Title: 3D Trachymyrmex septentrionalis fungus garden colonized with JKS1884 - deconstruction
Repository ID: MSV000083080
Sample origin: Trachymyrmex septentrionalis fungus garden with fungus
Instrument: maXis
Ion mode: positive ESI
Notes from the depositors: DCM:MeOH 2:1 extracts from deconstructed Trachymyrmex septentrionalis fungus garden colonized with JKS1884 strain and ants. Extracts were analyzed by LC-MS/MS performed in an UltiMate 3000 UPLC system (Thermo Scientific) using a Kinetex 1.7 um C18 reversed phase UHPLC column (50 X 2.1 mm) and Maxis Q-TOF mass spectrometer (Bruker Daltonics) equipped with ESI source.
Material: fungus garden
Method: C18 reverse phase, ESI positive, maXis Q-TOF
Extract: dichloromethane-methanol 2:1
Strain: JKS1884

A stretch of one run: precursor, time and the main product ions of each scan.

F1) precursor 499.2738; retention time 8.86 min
- 499.2728(100)
- 219.1723(28)
- 113.0983(8)
- 496.5468(8)
- 177.1645(6)
- 328.3470(6)
- 254.2854(6)
- 338.3947(6)
- 109.1043(6)
- 121.1038(6)
- 188.1165(5)
- 497.3990(5)
- 107.0830(5)
- 324.2381(5)
- 469.3569(5)
- 228.1766(5)
- 253.0376(5)
- 445.2901(5)
- 373.3765(5)
- 175.0149(4)
- 228.0971(4)
- 233.1619(4)

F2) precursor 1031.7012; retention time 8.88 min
- 1031.6987(100)
- 741.4529(92)
- 769.4883(83)
- 1029.6844(64)
- 617.3622(64)
- 903.5807(60)
- 781.4865(52)
- 629.3605(47)
- 770.4918(45)
- 653.3644(44)
- 743.4656(44)
- 589.3360(41)
- 723.4586(39)
- 751.4745(39)
- 601.3352(38)
- 545.3414(37)
- 599.3508(37)
- 657.3907(35)
- 739.4756(34)
- 742.4671(34)
- 829.5085(34)
- 335.2233(34)

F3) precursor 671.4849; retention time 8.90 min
- 543.3690(100)
- 583.3945(94)
- 671.4855(46)
- 542.3951(39)
- 431.2747(38)
- 335.2234(33)
- 418.2670(30)
- 584.3962(29)
- 653.4716(25)
- 223.1302(24)
- 211.0564(22)
- 544.3687(22)
- 391.2430(21)
- 337.2712(21)
- 531.3670(20)
- 207.0975(15)
- 263.1309(15)
- 487.3427(14)
- 488.3412(13)
- 303.2270(13)
- 263.1572(12)
- 303.1570(12)

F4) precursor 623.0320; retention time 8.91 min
- 540.0054(100)
- 623.0309(90)
- 477.9886(39)
- 620.7034(36)
- 558.0161(31)
- 475.9937(22)
- 393.9706(21)
- 455.9884(19)
- 415.9706(13)
- 413.9761(13)
- 541.0109(10)
- 331.9517(10)
- 351.9590(8)
- 289.9429(7)
- 457.9822(6)
- 269.9359(5)
- 559.0223(5)
- 373.9631(5)
- 353.9532(4)
- 478.9839(4)
- 329.9558(4)
- 287.9487(4)

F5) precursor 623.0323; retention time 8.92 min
- 540.0059(100)
- 623.0319(97)
- 477.9879(40)
- 620.7056(38)
- 558.0166(33)
- 393.9698(23)
- 475.9932(22)
- 455.9876(19)
- 413.9769(16)
- 541.0085(13)
- 415.9719(13)
- 331.9546(10)
- 351.9605(8)
- 289.9428(6)
- 457.9835(5)
- 353.9546(5)
- 395.9690(4)
- 373.9617(4)
- 329.9593(4)
- 333.9488(4)
- 416.9563(4)
- 311.9465(4)

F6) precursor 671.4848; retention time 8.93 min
- 543.3634(100)
- 544.3665(29)
- 263.1250(18)
- 207.0994(12)
- 671.4872(6)
- 545.3720(6)
- 337.2711(4)
- 335.1467(4)

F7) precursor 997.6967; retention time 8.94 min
- 909.6084(100)
- 997.6963(92)
- 910.6097(67)
- 869.5773(52)
- 757.4883(45)
- 781.4886(42)
- 870.5781(32)
- 335.2198(31)
- 851.5705(27)
- 891.6061(26)
- 740.4774(25)
- 717.4578(24)
- 727.4778(22)
- 685.4669(21)
- 911.6086(21)
- 739.4713(21)
- 796.5822(20)
- 782.4955(20)
- 852.5748(18)
- 979.6854(18)
- 667.4507(18)
- 758.4894(18)

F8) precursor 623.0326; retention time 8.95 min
- 623.0331(100)
- 540.0063(98)
- 477.9882(40)
- 620.7048(39)
- 558.0155(36)
- 393.9693(26)
- 455.9866(20)
- 475.9936(19)
- 415.9730(18)
- 413.9768(12)
- 331.9545(11)
- 541.0111(10)
- 351.9606(8)
- 478.9855(7)
- 457.9811(6)
- 289.9440(6)
- 373.9636(5)
- 353.9530(5)
- 559.0146(4)
- 395.9652(4)
- 333.9502(4)
- 269.9376(4)

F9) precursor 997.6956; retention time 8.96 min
- 909.6094(100)
- 997.6984(71)
- 869.5774(67)
- 757.4849(63)
- 781.4902(59)
- 335.2188(45)
- 910.6031(42)
- 727.4708(33)
- 758.4923(31)
- 717.4531(30)
- 870.5777(29)
- 851.5674(26)
- 739.4815(26)
- 740.4800(25)
- 907.5875(24)
- 557.3507(24)
- 821.5155(23)
- 769.4873(20)
- 797.5081(20)
- 685.4583(20)
- 782.4917(19)
- 589.3704(18)

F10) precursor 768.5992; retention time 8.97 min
- 474.3785(100)
- 750.5901(62)
- 734.5931(57)
- 236.1489(54)
- 735.5975(32)
- 751.5921(32)
- 475.3823(26)
- 512.3541(20)
- 456.3671(18)
- 680.5101(13)
- 494.3450(10)
- 752.5980(10)
- 732.5786(10)
- 528.3912(9)
- 639.5050(8)
- 144.1034(8)
- 260.1487(8)
- 768.5989(7)
- 681.5113(7)
- 513.3616(7)
- 736.6006(7)
- 496.3631(7)

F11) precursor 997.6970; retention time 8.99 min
- 909.6110(100)
- 997.6916(77)
- 335.2196(76)
- 757.4877(52)
- 869.5720(51)
- 907.5898(50)
- 781.4936(48)
- 995.6770(47)
- 910.6081(41)
- 851.5646(38)
- 741.4593(30)
- 870.5879(30)
- 717.4536(28)
- 557.3441(28)
- 597.3704(27)
- 685.4395(25)
- 797.5144(24)
- 725.4717(23)
- 908.5883(23)
- 782.4896(22)
- 765.4877(21)
- 739.5043(21)

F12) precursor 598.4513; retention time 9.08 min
- 317.2076(100)
- 598.4487(55)
- 318.2126(21)
- 595.6890(18)
- 321.2382(8)
- 299.1966(7)
- 594.6713(6)
- 596.6921(5)
- 319.2163(5)
- 240.2758(5)
- 595.6044(5)
- 427.3171(4)
- 211.1490(4)
- 279.2310(3)
- 497.3595(3)
- 300.2805(3)
- 287.2991(3)
- 295.2344(3)

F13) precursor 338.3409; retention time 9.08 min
- 338.3400(100)
- 320.3387(13)
- 95.0890(12)
- 321.3361(10)
- 110.0980(10)
- 109.1062(9)
- 96.0827(9)
- 95.0759(6)
- 336.3271(6)
- 135.1216(5)
- 142.0751(5)
- 152.1239(5)
- 97.1007(4)
- 261.1178(4)
- 296.2576(4)
- 96.0443(4)
- 213.1015(4)

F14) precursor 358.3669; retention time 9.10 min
- 284.3305(100)
- 282.3143(53)
- 285.3336(26)
- 356.4101(23)
- 283.3195(15)
- 355.4105(9)
- 156.1777(5)
- 286.3287(5)
- 338.3667(4)
- 356.3481(3)
- 268.2904(3)
- 119.0723(3)

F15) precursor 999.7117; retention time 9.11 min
- 821.5196(100)
- 909.6104(72)
- 822.5243(54)
- 911.6196(46)
- 891.5986(41)
- 910.6116(36)
- 803.5075(35)
- 999.7100(33)
- 997.6976(30)
- 733.4268(29)
- 669.3952(28)
- 892.6012(26)
- 597.3760(26)
- 823.5197(22)
- 912.6242(20)
- 335.2170(20)
- 804.5120(19)
- 757.4880(16)
- 709.4263(14)
- 809.5170(14)
- 721.4250(13)
- 509.2863(13)

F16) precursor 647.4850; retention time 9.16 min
- 559.3928(100)
- 518.3957(48)
- 407.2730(39)
- 211.0565(38)
- 519.3583(35)
- 560.4009(30)
- 139.0362(30)
- 209.1151(29)
- 519.3962(23)
- 463.3398(21)
- 223.1309(20)
- 313.2816(18)
- 335.2148(18)
- 303.1548(17)
- 198.0495(17)
- 247.1315(14)
- 629.4715(14)
- 647.4835(14)
- 195.0977(14)
- 335.2530(13)
- 520.3986(11)
- 464.3512(10)

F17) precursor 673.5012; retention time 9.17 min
- 585.4125(100)
- 673.4934(35)
- 586.4163(35)
- 544.4106(27)
- 433.2914(24)
- 303.1592(23)
- 533.3821(21)
- 391.2454(20)
- 211.0588(20)
- 655.4887(19)
- 335.2210(19)
- 339.2918(19)
- 263.1614(18)
- 420.2820(18)
- 545.4125(17)
- 317.2055(17)
- 223.1316(17)
- 543.3958(16)
- 656.4821(15)
- 335.1774(15)
- 489.3533(15)
- 209.1178(14)

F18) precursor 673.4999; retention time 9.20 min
- 545.3820(100)
- 546.3748(38)
- 207.0996(14)
- 673.4964(13)
- 277.2160(13)
- 585.4124(11)
- 544.4141(11)
- 261.2188(10)
- 201.1621(10)
- 313.2718(9)
- 577.5059(9)
- 545.3099(8)
- 109.1047(8)
- 335.2204(7)
- 433.2902(7)
- 321.1625(7)
- 391.2430(7)
- 445.2587(7)
- 544.3653(6)
- 251.1279(6)
- 578.5168(6)
- 505.3434(6)

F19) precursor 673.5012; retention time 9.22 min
- 545.3835(100)
- 546.3845(33)
- 671.3851(14)
- 263.1240(13)
- 207.0988(10)
- 547.3889(7)
- 261.2224(6)
- 339.2876(5)
- 264.1237(4)
- 335.1528(4)
- 265.2510(4)
- 109.1008(4)
- 155.0093(4)
- 211.0585(3)
- 573.4755(3)
- 349.2021(3)
- 533.3787(3)
- 177.0596(3)

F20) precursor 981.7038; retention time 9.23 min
- 893.6127(100)
- 894.6176(49)
- 875.5980(35)
- 981.7045(33)
- 741.4921(31)
- 805.5179(29)
- 876.6124(23)
- 781.5271(22)
- 742.4949(19)
- 335.2162(18)
- 895.6205(17)
- 753.4872(16)
- 964.7044(16)
- 669.4634(15)
- 963.6860(14)
- 764.5253(14)
- 763.5149(14)
- 806.5313(13)
- 581.3779(13)
- 724.4959(12)
- 657.3923(11)
- 851.6034(11)

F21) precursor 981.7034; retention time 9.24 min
- 893.6156(100)
- 894.6116(50)
- 981.6969(43)
- 741.4881(40)
- 781.5225(33)
- 875.6013(31)
- 335.2155(31)
- 805.5224(25)
- 876.6034(24)
- 764.5193(24)
- 763.5096(21)
- 963.6996(19)
- 780.5847(19)
- 319.2197(18)
- 629.4007(18)
- 517.3490(18)
- 742.4946(18)
- 724.4901(18)
- 417.2586(16)
- 317.2118(16)
- 753.4878(15)
- 782.5240(14)

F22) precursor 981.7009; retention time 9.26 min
- 893.6160(100)
- 853.5847(65)
- 981.6979(60)
- 741.4969(57)
- 894.6214(52)
- 765.4991(41)
- 781.5091(28)
- 854.5859(28)
- 742.5010(26)
- 335.2183(25)
- 835.5771(24)
- 875.6122(24)
- 629.3996(23)
- 891.6005(22)
- 876.5990(22)
- 753.4880(21)
- 766.4987(20)
- 724.4913(19)
- 805.5159(19)
- 669.4608(18)
- 723.4797(18)
- 463.2647(18)

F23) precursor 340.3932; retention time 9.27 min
- 340.3918(100)
- 338.3375(11)
- 96.0854(8)
- 322.3453(4)
- 157.0871(4)
- 240.1229(3)
- 223.1452(3)
- 121.1055(3)
- 171.1272(3)
- 97.0633(2)
- 240.0941(2)

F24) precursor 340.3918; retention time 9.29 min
- 340.3925(100)
- 338.3400(16)
- 322.3432(5)
- 293.1737(4)
- 111.0794(4)
- 100.0813(3)
- 163.0375(3)
- 152.1464(3)
- 98.0972(3)
- 263.2478(3)
- 110.0983(3)
- 121.1051(3)

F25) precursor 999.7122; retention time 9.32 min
- 911.6226(100)
- 823.5322(65)
- 912.6263(61)
- 824.5441(49)
- 999.7093(48)
- 893.6176(45)
- 335.2182(38)
- 739.4753(25)
- 627.3920(24)
- 894.6184(23)
- 757.4933(23)
- 657.3990(22)
- 505.2787(21)
- 913.6281(18)
- 640.4009(17)
- 811.5713(17)
- 445.2565(17)
- 727.4814(16)
- 740.4811(16)
- 669.4197(16)
- 317.2076(16)
- 639.3821(16)

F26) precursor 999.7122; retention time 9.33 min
- 911.6211(100)
- 999.7148(71)
- 912.6286(59)
- 823.5366(40)
- 627.3878(25)
- 335.2178(22)
- 433.2558(20)
- 739.4731(20)
- 645.3977(20)
- 824.5408(19)
- 605.3695(19)
- 893.6063(19)
- 181.0490(17)
- 913.6405(17)
- 587.3524(17)
- 240.0593(16)
- 757.4888(16)
- 365.2253(16)
- 729.4868(15)
- 505.2722(14)
- 727.4824(14)
- 740.4778(14)

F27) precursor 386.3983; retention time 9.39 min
- 284.3329(100)
- 300.3250(99)
- 282.3138(80)
- 285.3358(24)
- 301.3261(22)
- 368.3751(13)
- 107.0873(10)
- 298.3168(9)
- 338.3771(9)
- 240.2601(9)
- 296.3313(9)
- 283.3125(9)
- 280.3002(7)
- 160.0849(7)
- 280.8919(7)
- 352.2170(6)
- 384.4517(6)
- 127.1468(6)
- 284.2855(6)
- 384.3940(6)
- 227.0847(5)
- 330.3383(5)

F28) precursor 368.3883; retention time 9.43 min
- 368.3861(100)
- 366.3677(5)
- 366.4008(3)
- 159.1585(3)
- 256.2638(3)
- 111.1176(2)
- 324.3531(2)
- 284.3314(2)
- 254.2846(2)
- 103.0926(2)
- 97.1042(2)
- 163.1609(2)
- 253.1098(2)
- 201.0906(1)
- 235.1353(1)
- 116.1086(1)
- 284.2718(1)
- 128.1060(1)
- 282.2963(1)
- 151.1112(1)
- 264.1203(1)
- 294.0636(1)

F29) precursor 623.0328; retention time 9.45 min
- 623.0312(100)
- 540.0065(93)
- 620.7054(93)
- 477.9898(47)
- 558.0166(34)
- 475.9938(25)
- 455.9862(23)
- 393.9692(23)
- 413.9758(19)
- 415.9698(13)
- 541.0099(13)
- 331.9537(13)
- 329.9594(8)
- 353.9583(7)
- 290.9264(7)
- 395.9663(7)
- 478.9932(7)
- 289.9441(6)
- 351.9609(6)
- 457.9819(6)
- 371.9721(5)
- 287.9450(5)

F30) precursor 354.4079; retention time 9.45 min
- 354.4074(100)
- 284.2942(4)
- 336.3611(4)
- 338.3842(3)
- 102.0926(2)
- 352.3554(2)
- 298.3118(1)
- 98.1009(1)
- 270.2733(1)
- 112.1106(1)
- 312.8699(1)
- 352.3988(1)
- 295.1114(1)
- 265.1270(1)
- 266.2825(1)
- 138.1227(1)
- 294.0797(1)
- 231.0922(1)
- 96.0884(1)

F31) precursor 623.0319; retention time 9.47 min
- 540.0067(100)
- 620.7061(97)
- 623.0319(95)
- 477.9885(43)
- 393.9715(33)
- 558.0156(33)
- 475.9928(27)
- 455.9858(19)
- 413.9772(16)
- 541.0069(15)
- 331.9566(14)
- 415.9694(13)
- 289.9443(9)
- 457.9806(8)
- 351.9632(8)
- 291.9393(7)
- 349.9690(7)
- 287.9480(7)
- 300.3260(6)
- 478.9804(6)
- 620.6301(6)
- 395.9682(6)

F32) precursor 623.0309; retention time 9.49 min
- 540.0052(100)
- 623.0332(100)
- 620.7054(91)
- 477.9872(42)
- 558.0161(36)
- 393.9709(22)
- 455.9844(22)
- 475.9958(21)
- 331.9537(15)
- 415.9703(15)
- 413.9778(14)
- 541.0052(13)
- 351.9563(10)
- 457.9796(9)
- 290.9289(6)
- 291.9406(6)
- 300.3230(5)
- 311.9470(5)
- 287.9478(5)
- 353.9553(5)
- 559.0233(4)
- 411.9744(4)

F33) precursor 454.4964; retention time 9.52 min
- 300.3247(100)
- 301.3305(20)
- 452.5176(14)
- 282.3164(6)
- 338.3801(6)
- 283.3167(4)
- 340.3923(3)
- 339.3883(3)

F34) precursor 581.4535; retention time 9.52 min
- 578.6187(100)
- 579.6279(51)
- 578.6606(50)
- 301.2133(44)
- 300.3312(29)
- 562.6291(18)
- 303.2282(15)
- 352.3846(13)
- 267.2641(12)
- 123.1167(11)
- 268.2943(10)
- 302.2189(10)
- 338.3759(10)
- 282.3239(10)
- 301.3306(9)
- 121.1045(8)
- 239.2386(8)
- 282.2789(8)
- 262.2569(7)
- 264.2754(7)
- 300.2891(7)
- 296.2929(6)

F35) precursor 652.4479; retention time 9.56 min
- 495.2674(100)
- 551.3253(61)
- 439.2037(59)
- 496.2668(36)
- 552.3400(22)
- 649.7448(20)
- 608.3914(18)
- 607.3921(16)
- 648.7361(15)
- 650.7499(12)
- 383.1402(9)
- 181.1606(8)
- 384.1467(7)
- 440.2036(7)
- 497.2775(7)
- 649.6792(7)
- 649.4244(6)
- 650.6845(6)
- 363.1681(5)
- 495.1856(5)
- 566.6652(5)
- 649.4625(4)

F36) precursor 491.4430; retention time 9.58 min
- 491.4435(100)
- 489.4265(20)
- 284.3263(7)
- 489.3507(5)
- 433.2556(4)
- 135.0882(3)
- 178.1183(3)
- 270.3112(3)
- 109.1086(3)
- 281.1017(3)
- 352.6986(3)
- 256.2992(3)
- 469.8378(3)
- 488.3640(3)
- 183.0980(3)
- 251.0493(3)
- 391.3409(3)
- 287.2555(3)
- 489.5296(3)

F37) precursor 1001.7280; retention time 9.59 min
- 913.6360(100)
- 914.6465(56)
- 1001.7345(55)
- 783.5019(54)
- 871.6005(51)
- 629.3681(41)
- 699.4358(37)
- 784.4997(34)
- 915.6504(34)
- 700.4351(28)
- 181.0453(27)
- 687.4816(24)
- 717.4489(24)
- 765.5061(24)
- 253.0762(23)
- 617.4014(21)
- 685.4765(21)
- 630.3723(21)
- 872.6085(21)
- 406.2321(20)
- 281.1351(19)
- 505.2680(18)

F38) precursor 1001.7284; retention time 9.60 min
- 1001.7343(100)
- 913.6485(88)
- 871.5967(51)
- 914.6392(48)
- 605.3697(48)
- 389.2245(46)
- 699.4434(46)
- 629.3664(43)
- 783.5027(40)
- 405.2265(38)
- 853.5693(37)
- 717.4571(35)
- 854.5725(35)
- 687.4894(31)
- 547.3339(31)
- 557.3448(31)
- 872.5792(30)
- 181.0500(29)
- 587.3549(28)
- 517.2808(28)
- 589.3788(28)
- 305.1366(26)

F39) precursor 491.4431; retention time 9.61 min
- 491.4452(100)
- 489.4243(27)
- 363.7968(6)
- 326.9615(5)
- 408.7909(5)
- 460.2789(5)
- 336.3401(4)
- 99.0443(4)
- 242.2888(4)
- 385.1877(4)
- 137.1310(4)

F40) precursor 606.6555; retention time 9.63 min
- 606.6538(100)
- 352.3919(6)
- 604.6258(4)
- 284.3309(4)
- 590.6598(3)
- 340.3856(3)
- 604.4341(2)
- 298.3172(2)
- 107.0882(2)
- 322.3426(2)
- 537.5229(2)
- 308.2977(2)
- 313.2785(2)
- 590.5922(2)
- 195.0862(2)
- 261.2238(2)
- 591.6602(2)
- 296.3253(2)
- 298.3422(2)
- 589.6243(2)
- 356.3855(2)
- 135.1149(2)

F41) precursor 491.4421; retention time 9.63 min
- 491.4480(100)
- 336.8022(36)
- 489.4241(34)
- 270.3194(30)
- 318.7942(23)
- 121.1073(22)
- 193.1156(22)
- 242.2575(20)
- 205.1666(20)
- 242.2978(20)
- 186.2265(19)
- 119.0902(18)
- 343.8167(17)
- 455.3398(17)
- 200.1605(16)
- 224.1554(16)
- 240.2663(16)

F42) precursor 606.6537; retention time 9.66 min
- 606.6548(100)
- 267.2657(4)
- 282.3117(4)
- 604.6513(3)
- 340.3860(3)
- 109.1020(3)
- 209.1134(3)
- 278.2125(3)
- 356.3837(3)
- 101.0726(3)
- 604.4867(3)
- 95.0885(3)
- 284.3372(3)
- 403.3246(3)
- 270.3149(2)
- 603.4402(2)
- 254.2729(2)
- 429.3426(2)
- 405.2608(2)
- 604.6114(2)
- 175.1112(2)
- 147.1185(2)

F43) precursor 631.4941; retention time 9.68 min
- 474.3125(100)
- 530.3740(61)
- 586.4376(31)
- 475.3161(26)
- 531.3765(18)
- 418.2490(18)
- 587.4438(14)
- 419.2515(6)
- 476.3156(5)
- 532.3793(4)

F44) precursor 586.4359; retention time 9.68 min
- 474.3106(100)
- 418.2498(46)
- 475.3129(27)
- 530.3745(23)
- 362.1870(19)
- 531.3801(13)
- 419.2515(8)
- 586.4337(7)
- 282.1570(6)
- 476.3213(4)
- 324.2081(4)
- 363.1990(4)
- 306.1199(4)

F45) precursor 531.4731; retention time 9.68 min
- 531.4730(100)
- 529.4626(85)
- 284.3309(16)
- 112.1143(11)
- 513.2731(10)
- 529.5656(10)
- 322.3397(8)
- 528.5534(7)
- 182.1989(7)
- 270.3152(7)
- 289.1549(7)
- 291.1601(7)
- 282.3162(6)
- 303.2727(6)
- 419.2602(6)

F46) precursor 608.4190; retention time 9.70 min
- 606.6542(100)
- 608.4172(89)
- 296.3261(5)
- 590.6467(3)
- 352.3934(3)
- 591.6498(3)

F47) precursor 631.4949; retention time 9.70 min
- 530.3768(100)
- 474.3094(98)
- 418.2462(46)
- 531.3812(36)
- 475.3203(32)
- 586.4332(25)
- 629.5553(21)
- 587.4512(17)
- 419.2557(17)
- 168.0686(9)
- 195.0962(8)
- 362.1914(7)
- 326.3827(7)
- 588.4374(7)
- 179.0665(7)
- 313.2771(6)
- 631.4857(6)
- 105.0704(6)
- 225.0468(6)
- 533.3779(6)
- 522.5430(6)
- 355.0708(6)

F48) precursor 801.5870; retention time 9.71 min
- 713.4989(100)
- 801.5896(57)
- 714.4957(32)
- 195.0995(27)
- 335.2191(24)
- 561.3759(24)
- 489.3496(23)
- 461.3546(23)
- 449.2538(17)
- 783.5706(17)
- 545.3539(16)
- 527.3276(16)
- 617.4471(15)
- 673.4709(15)
- 715.5057(15)
- 240.0605(14)
- 505.3473(13)
- 575.3989(13)
- 436.2713(12)
- 673.5051(12)
- 631.4645(12)
- 377.2632(11)

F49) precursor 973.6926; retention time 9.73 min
- 885.6094(100)
- 886.6126(85)
- 973.7007(62)
- 813.5775(39)
- 701.4971(37)
- 814.5957(30)
- 699.4758(26)
- 317.2093(26)
- 755.5883(26)
- 795.5862(24)
- 851.5980(24)
- 725.4995(22)
- 335.2154(21)
- 827.5981(21)
- 811.6030(20)
- 867.5888(20)
- 333.2071(20)
- 589.4154(20)
- 741.5153(19)
- 723.5139(18)
- 726.4988(18)
- 661.4504(17)

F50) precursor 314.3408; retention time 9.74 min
- 282.3141(100)
- 283.3187(25)
- 226.2525(14)
- 314.3397(12)
- 244.2649(8)
- 268.3058(7)
- 114.1288(4)
- 254.2841(4)

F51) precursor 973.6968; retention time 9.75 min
- 885.6080(100)
- 973.6919(59)
- 886.6127(49)
- 813.5831(49)
- 661.4602(36)
- 827.5930(35)
- 701.4989(34)
- 725.4921(32)
- 645.4711(31)
- 715.5129(27)
- 796.5767(25)
- 377.2651(23)
- 629.4705(23)
- 702.4984(22)
- 795.5686(22)
- 335.2194(20)
- 673.4655(20)
- 851.5972(20)
- 739.5272(19)
- 814.5792(17)
- 755.5735(17)
- 828.6078(17)

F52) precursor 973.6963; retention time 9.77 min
- 885.6118(100)
- 973.6940(89)
- 813.5901(58)
- 886.6137(55)
- 725.4960(40)
- 827.5955(33)
- 333.2021(33)
- 661.4698(32)
- 645.4756(32)
- 335.2165(31)
- 739.5131(30)
- 701.4951(29)
- 814.5972(28)
- 726.5003(27)
- 683.4755(26)
- 795.5772(26)
- 629.4782(25)
- 643.4915(25)
- 715.5127(24)
- 755.5695(24)
- 207.1015(23)
- 675.4804(22)

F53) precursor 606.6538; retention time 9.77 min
- 606.6545(100)
- 323.3313(4)
- 284.3278(4)
- 352.3888(4)
- 260.2281(3)
- 356.3781(3)
- 604.6434(3)
- 268.2698(3)
- 300.3184(3)
- 296.3419(3)
- 340.3909(3)
- 338.3883(2)
- 326.3709(2)
- 119.0819(2)
- 282.3124(2)
- 296.2659(2)
- 327.3815(2)
- 590.6320(2)
- 324.3389(2)
- 121.0324(2)
- 208.1042(2)
- 284.3018(2)

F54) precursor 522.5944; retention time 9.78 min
- 522.5937(100)
- 520.5792(10)
- 268.3014(7)
- 239.2336(7)
- 271.3145(5)
- 328.3592(5)
- 267.2663(4)
- 282.3091(4)
- 352.3999(3)
- 284.2931(3)
- 107.0881(3)
- 270.3059(2)
- 242.2914(2)
- 95.0874(2)
- 296.3303(2)
- 371.3805(2)
- 284.3353(2)
- 370.3917(2)
- 285.3159(2)
- 312.3654(2)
- 263.0849(2)
- 270.2780(2)

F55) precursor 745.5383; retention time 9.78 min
- 433.3070(100)
- 745.5373(69)
- 335.2183(67)
- 434.3118(22)
- 336.2251(10)
- 435.3120(5)
- 657.4687(5)
- 743.5363(5)
- 225.1080(4)
- 658.4481(4)
- 727.5507(3)
- 728.5278(3)

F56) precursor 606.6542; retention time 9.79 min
- 606.6520(100)
- 604.6628(8)
- 237.1102(5)
- 267.2621(4)
- 298.3466(3)
- 590.6664(3)
- 353.3979(3)
- 604.3925(3)
- 192.1375(3)
- 159.1274(3)
- 340.3929(3)
- 198.1483(2)
- 328.3817(2)
- 590.6167(2)
- 192.1782(2)
- 219.1703(2)
- 221.1131(2)
- 559.0477(2)
- 564.3155(2)
- 283.3156(2)
- 317.2111(2)
- 209.1201(2)

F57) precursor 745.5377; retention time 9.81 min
- 433.3082(100)
- 335.2178(51)
- 745.5365(48)
- 434.3126(32)
- 336.2216(13)
- 435.3098(9)
- 702.4287(7)
- 617.4255(6)
- 727.5038(5)
- 728.5342(5)
- 451.3128(4)
- 497.2784(4)
- 616.4327(4)
- 618.4178(4)
- 269.1735(4)

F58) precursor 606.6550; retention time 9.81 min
- 606.6502(100)
- 604.6734(7)
- 352.4003(5)
- 604.6414(4)
- 323.3275(3)
- 207.0981(3)
- 590.6581(3)
- 284.3347(3)
- 237.1082(2)
- 206.1346(2)
- 267.2704(2)
- 604.5233(2)
- 209.1217(2)
- 267.2542(2)
- 195.1311(2)
- 268.2992(2)
- 135.0799(2)
- 285.3414(2)
- 503.7933(2)
- 149.1309(1)
- 277.2047(1)
- 265.2143(1)

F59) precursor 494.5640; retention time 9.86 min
- 494.5633(100)
- 340.3976(10)
- 242.2830(5)
- 492.5503(3)
- 240.2711(3)
- 177.0888(2)
- 492.4826(2)
- 338.3780(2)
- 262.8588(2)
- 344.8256(2)
- 254.0993(2)
- 251.0429(2)
- 270.3200(2)
- 173.2109(2)
- 391.2037(2)
- 268.2965(2)
- 319.8006(2)
- 323.3297(2)
- 492.5188(2)
- 318.7677(2)
- 282.3094(2)
- 270.2912(2)

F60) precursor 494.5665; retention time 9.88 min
- 494.5622(100)
- 340.3911(8)
- 492.5338(4)
- 300.3245(4)
- 338.3841(4)
- 341.3960(4)
- 270.3288(3)
- 284.3388(3)
- 356.3904(3)
- 242.2886(3)
- 256.3113(3)
- 336.8018(3)
- 491.5301(2)
- 267.1277(2)
- 343.8298(2)
- 408.7856(2)
- 449.3943(2)
- 361.7994(2)
- 426.7943(2)
- 207.2067(2)
- 256.2658(2)
- 166.1027(2)

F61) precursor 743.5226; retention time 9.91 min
- 433.3071(100)
- 655.4329(34)
- 434.3081(28)
- 431.2929(24)
- 335.2153(17)
- 656.4327(14)
- 743.5302(12)
- 432.2902(11)
- 657.4487(11)
- 697.4837(10)
- 701.4244(9)
- 333.2006(8)
- 505.3273(8)
- 658.4488(8)
- 247.1289(7)
- 617.4124(7)
- 503.3065(7)
- 435.3211(7)
- 377.3149(6)
- 449.2948(6)
- 702.4313(6)
- 725.5160(6)

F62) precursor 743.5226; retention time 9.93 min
- 433.3071(100)
- 655.4324(93)
- 431.2913(85)
- 335.2168(70)
- 503.3108(38)
- 247.1320(37)
- 490.3007(34)
- 317.2078(31)
- 743.5242(30)
- 377.3151(28)
- 656.4382(26)
- 504.3117(23)
- 491.3071(22)
- 725.5057(21)
- 159.1123(19)
- 574.3942(19)
- 378.3247(18)
- 492.3212(18)
- 434.3097(16)
- 614.4256(15)
- 657.4361(15)
- 497.2769(15)

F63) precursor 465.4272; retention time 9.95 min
- 465.4261(100)
- 356.3926(3)
- 297.2424(2)
- 267.2648(2)
- 338.3885(2)
- 336.3518(2)
- 214.2556(1)
- 183.1713(1)
- 272.2825(1)
- 112.0800(1)
- 242.2840(1)
- 338.3585(1)
- 463.2152(1)
- 170.1881(1)
- 203.1851(1)
- 339.1791(1)
- 462.5071(1)
- 186.2022(1)
- 243.2901(1)
- 435.2953(1)
- 158.1766(1)
- 212.2105(1)
